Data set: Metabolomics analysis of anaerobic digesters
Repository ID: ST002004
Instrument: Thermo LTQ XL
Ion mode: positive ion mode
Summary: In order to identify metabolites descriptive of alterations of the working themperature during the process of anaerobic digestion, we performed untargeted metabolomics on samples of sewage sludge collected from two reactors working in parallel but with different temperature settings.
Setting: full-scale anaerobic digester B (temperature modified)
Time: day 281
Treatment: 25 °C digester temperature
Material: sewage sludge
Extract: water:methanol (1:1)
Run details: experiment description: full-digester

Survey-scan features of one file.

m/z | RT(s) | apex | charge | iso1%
168.122 | 925 | 1.2e4 | - | -
243.287 | 925 | 1.1e4 | - | -
164.079 | 926 | 1.7e4 | - | -
164.123 | 927 | 9.7e3 | - | -
112.895 | 928 | 1.2e4 | - | -
118.086 | 929 | 2.0e4 | - | -
147.112 | 929 | 1.9e4 | - | -
256.952 | 929 | 1.5e4 | - | -
105.042 | 930 | 1.6e4 | - | -
200.031 | 930 | 1.2e4 | - | -
435.250 | 931 | 2.1e4 | - | -
208.557 | 932 | 1.3e4 | - | -
199.180 | 932 | 1.2e4 | - | -
185.021 | 932 | 1.1e4 | - | -
358.368 | 932 | 1.0e4 | - | -
420.279 | 932 | 8.6e3 | - | -
157.997 | 932 | 8.4e3 | - | -
164.106 | 933 | 7.3e4 | - | -
200.019 | 933 | 4.9e4 | - | -
309.099 | 933 | 1.2e4 | - | -
222.026 | 933 | 1.1e4 | - | -
141.965 | 933 | 8.8e3 | - | -
287.116 | 934 | 8.5e4 | - | -
176.139 | 934 | 2.3e4 | - | -
325.071 | 934 | 1.6e4 | - | -
164.100 | 934 | 1.5e4 | - | -
268.103 | 934 | 1.2e4 | - | -
261.047 | 934 | 8.5e3 | - | -
74.096 | 935 | 1.9e5 | - | -
155.154 | 935 | 8.8e3 | - | -
61.047 | 937 | 1.5e4 | - | -
79.991 | 937 | 1.2e4 | - | -
267.171 | 937 | 1.1e4 | - | -
286.106 | 937 | 1.1e4 | - | -
325.953 | 937 | 9.6e3 | - | -
411.321 | 937 | 9.0e3 | - | -
502.372 | 937 | 8.4e3 | - | -
165.953 | 937 | 8.0e3 | - | -
104.992 | 938 | 2.6e4 | - | -
200.042 | 938 | 1.6e4 | - | -
